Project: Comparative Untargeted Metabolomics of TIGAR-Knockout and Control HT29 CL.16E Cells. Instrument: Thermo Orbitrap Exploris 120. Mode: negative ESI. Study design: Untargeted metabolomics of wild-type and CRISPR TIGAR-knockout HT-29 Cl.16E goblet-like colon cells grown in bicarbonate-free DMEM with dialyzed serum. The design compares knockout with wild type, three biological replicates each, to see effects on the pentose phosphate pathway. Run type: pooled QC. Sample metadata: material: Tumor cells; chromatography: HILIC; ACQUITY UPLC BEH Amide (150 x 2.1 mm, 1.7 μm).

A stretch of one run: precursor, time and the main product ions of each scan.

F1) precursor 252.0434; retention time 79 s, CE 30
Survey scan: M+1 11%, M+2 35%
    (57.976,8.0)
    (70.030,2.1)
    (80.965,3.7)
    (125.016,100.0)
    (126.020,3.7)
    (152.027,70.3)
    (153.031,2.7)
    (181.007,4.1)
    (202.079,58.1)
    (203.086,26.0)
    (209.155,4.3)

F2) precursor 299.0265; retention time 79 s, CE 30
    (92.928,3.2)
    (150.989,5.8)
    (202.079,69.5)
    (203.086,41.7)
    (208.977,2.6)
    (241.086,10.5)
    (253.253,3.6)
    (264.321,2.4)
    (266.965,3.4)
    (281.017,2.8)
    (282.995,74.6)
    (283.994,7.5)
    (299.026,100.0)

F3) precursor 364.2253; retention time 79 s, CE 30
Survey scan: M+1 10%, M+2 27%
    (53.986,2.8)
    (96.959,4.7)
    (151.190,3.4)
    (201.071,3.7)
    (202.079,100.0)
    (203.086,46.3)

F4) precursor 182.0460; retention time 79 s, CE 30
    (112.961,19.2)
    (122.976,2.7)
    (139.076,100.0)

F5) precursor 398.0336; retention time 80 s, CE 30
    (61.988,5.3)
    (67.912,2.3)
    (79.957,2.6)
    (202.079,76.5)
    (202.102,3.9)
    (203.086,35.6)
    (224.093,3.0)
    (240.152,2.2)
    (242.102,10.2)
    (271.077,2.8)
    (325.186,5.3)
    (339.200,54.8)
    (339.251,3.6)
    (340.201,11.8)
    (352.040,100.0)
    (353.044,12.8)
    (398.034,10.5)

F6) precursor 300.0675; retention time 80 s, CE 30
    (78.959,14.6)
    (92.928,2.9)
    (135.945,2.5)
    (150.989,3.3)
    (184.938,11.3)
    (198.991,3.1)
    (202.079,100.0)
    (203.087,48.9)
    (248.974,4.0)
    (281.018,3.2)
    (282.995,34.1)
    (283.996,17.6)
    (284.994,7.0)

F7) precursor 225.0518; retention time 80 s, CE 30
    (57.976,2.2)
    (70.030,4.0)
    (97.041,4.0)
    (113.036,4.1)
    (125.016,100.0)
    (137.016,9.8)
    (137.072,2.4)
    (139.052,2.7)
    (144.024,4.9)
    (181.006,49.8)
    (202.079,27.4)
    (203.087,13.5)

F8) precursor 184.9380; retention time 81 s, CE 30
    (41.999,3.1)
    (97.066,2.4)
    (114.958,12.1)
    (135.945,100.0)
    (136.950,3.0)
    (139.077,3.5)
    (140.080,25.4)

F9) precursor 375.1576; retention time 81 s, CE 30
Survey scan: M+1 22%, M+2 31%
    (61.989,9.0)
    (78.959,6.3)
    (102.989,2.8)
    (110.036,3.7)
    (135.946,4.4)
    (202.055,6.1)
    (202.079,100.0)
    (203.086,48.0)
    (221.119,9.0)
    (226.997,18.5)
    (282.996,3.2)
    (284.973,5.2)
    (339.179,11.7)
    (357.015,5.2)

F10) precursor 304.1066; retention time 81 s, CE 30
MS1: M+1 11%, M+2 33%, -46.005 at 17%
    (61.989,3.9)
    (70.939,3.2)
    (113.036,10.6)
    (126.057,2.7)
    (130.825,2.6)
    (143.065,6.5)
    (149.035,4.0)
    (168.171,2.5)
    (179.071,4.1)
    (180.078,6.9)
    (186.934,4.0)
    (197.094,2.9)
    (202.079,100.0)
    (202.979,2.6)
    (203.086,42.4)
    (268.131,4.9)
    (285.974,2.4)

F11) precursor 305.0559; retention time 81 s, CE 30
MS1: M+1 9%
    (74.025,3.3)
    (79.981,4.0)
    (80.965,4.7)
    (92.928,3.7)
    (113.036,15.3)
    (137.072,4.2)
    (143.065,5.0)
    (149.035,6.0)
    (153.068,4.4)
    (179.070,4.2)
    (180.078,13.4)
    (186.933,3.3)
    (202.079,100.0)
    (203.086,50.5)
    (224.067,4.8)
    (268.131,3.8)
    (286.971,4.5)

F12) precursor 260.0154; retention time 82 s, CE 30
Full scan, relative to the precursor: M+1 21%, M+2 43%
    (57.976,15.9)
    (79.958,5.6)
    (80.965,22.4)
    (98.025,6.4)
    (106.982,3.4)
    (135.945,12.8)
    (137.941,8.0)
    (184.938,6.1)
    (186.934,3.0)
    (201.073,3.0)
    (202.079,100.0)
    (203.033,3.2)
    (203.086,46.2)
    (224.039,5.7)
    (260.015,74.9)
